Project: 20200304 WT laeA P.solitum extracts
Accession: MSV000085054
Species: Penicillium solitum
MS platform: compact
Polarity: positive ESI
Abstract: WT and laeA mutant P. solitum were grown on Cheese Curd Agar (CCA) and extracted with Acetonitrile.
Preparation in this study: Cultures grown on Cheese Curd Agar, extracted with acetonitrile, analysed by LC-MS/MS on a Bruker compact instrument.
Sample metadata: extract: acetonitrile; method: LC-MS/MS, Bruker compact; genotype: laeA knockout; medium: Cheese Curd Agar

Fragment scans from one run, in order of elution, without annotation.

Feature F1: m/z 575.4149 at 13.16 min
133.088 4
169.132 3
177.113 7
225.032 3
233.188 7
252.127 3
276.115 3
277.229 8
279.251 4
283.136 3
295.155 4
316.988 3
332.819 4
350.002 4
358.974 3
375.909 3
397.914 4
417.515 3
450.655 3
454.046 5
573.446 5
575.417 100

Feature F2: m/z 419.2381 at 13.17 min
95.085 65
99.077 17
113.977 18
136.072 29
141.090 48
149.023 100
150.025 16
165.017 62
165.049 18
182.954 14
184.022 21
206.028 14
228.076 15
253.129 14
284.154 15
287.232 14
289.104 16
293.133 15
295.206 14
303.163 24
310.806 14
417.265 16

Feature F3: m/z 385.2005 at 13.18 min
112.081 31
113.088 36
116.068 46
117.079 31
121.074 59
123.096 32
127.090 30
128.991 35
140.991 31
147.120 32
150.985 28
161.117 29
169.077 29
176.006 32
178.966 30
183.034 34
224.065 45
225.141 31
264.043 40
273.067 100
322.337 42
383.270 34

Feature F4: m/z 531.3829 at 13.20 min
99.080 5
130.062 3
133.085 11
147.083 4
175.135 4
184.143 3
198.070 3
202.013 3
209.124 4
249.139 3
270.072 4
277.216 3
304.968 5
321.107 3
324.884 3
356.204 3
361.212 3
438.287 3
456.260 3
529.382 3
529.443 4
531.391 100

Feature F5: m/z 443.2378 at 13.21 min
113.131 1
149.022 1
149.092 1
157.091 1
167.112 1
168.048 1
203.135 1
244.130 1
301.143 3
315.181 1
317.137 1
331.114 4
341.015 1
356.136 1
427.318 1
441.224 5
443.242 100

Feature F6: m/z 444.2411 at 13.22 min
149.023 5
167.105 7
183.097 5
189.012 4
189.037 2
243.034 2
288.049 2
301.140 8
302.144 3
315.175 3
317.134 2
331.121 18
332.124 3
359.030 3
360.154 2
371.190 5
406.168 5
442.226 4
444.248 100

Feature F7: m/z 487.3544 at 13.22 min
125.104 18
127.109 22
133.101 100
149.105 17
151.994 17
171.100 17
207.107 16
210.118 23
256.267 14
275.183 15
277.214 24
283.255 14
293.047 14
308.721 17
316.229 17
357.166 25
373.154 16
402.127 18
449.411 15
450.410 19
485.247 16
485.340 18

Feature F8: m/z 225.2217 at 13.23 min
96.092 16
96.938 66
97.968 53
100.931 23
113.964 31
114.947 31
115.966 42
116.972 100
117.980 27
118.942 21
125.963 16
126.969 52
127.977 36
128.970 15
132.960 19
134.972 19
137.960 23
138.964 19
145.968 21
146.975 17
163.991 25
164.986 39

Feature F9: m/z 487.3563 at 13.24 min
107.086 24
121.087 22
122.096 33
133.098 100
149.095 32
176.140 23
210.110 37
211.013 23
251.250 30
277.228 30
301.989 22
302.286 25
311.145 35
321.240 30
328.257 30
335.180 30
357.160 24
358.261 22
429.323 25
450.404 26
485.283 23
485.383 30

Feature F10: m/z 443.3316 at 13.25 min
139.121 2
149.031 2
167.103 3
171.007 2
181.953 2
182.954 6
183.097 4
188.069 2
189.021 4
281.180 2
301.145 2
329.090 2
331.115 10
332.124 2
333.166 3
334.181 3
335.175 4
336.172 3
352.175 3
425.224 2
441.224 2
443.335 100

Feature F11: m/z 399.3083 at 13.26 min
97.104 4
131.951 3
141.984 3
145.102 3
147.118 3
154.128 3
163.111 3
180.925 3
205.026 3
217.011 3
217.111 3
230.241 3
243.021 3
272.032 3
283.261 5
285.070 3
287.103 4
311.303 9
334.168 6
339.201 3
357.157 4
399.308 100

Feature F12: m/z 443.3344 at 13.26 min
149.048 4
164.984 2
181.091 2
181.952 4
182.951 6
183.102 5
183.952 3
189.018 3
301.136 3
324.972 2
329.095 3
331.113 12
334.171 10
335.163 3
336.181 2
342.018 2
352.172 3
359.038 2
366.207 2
441.224 2
441.346 2
443.337 100
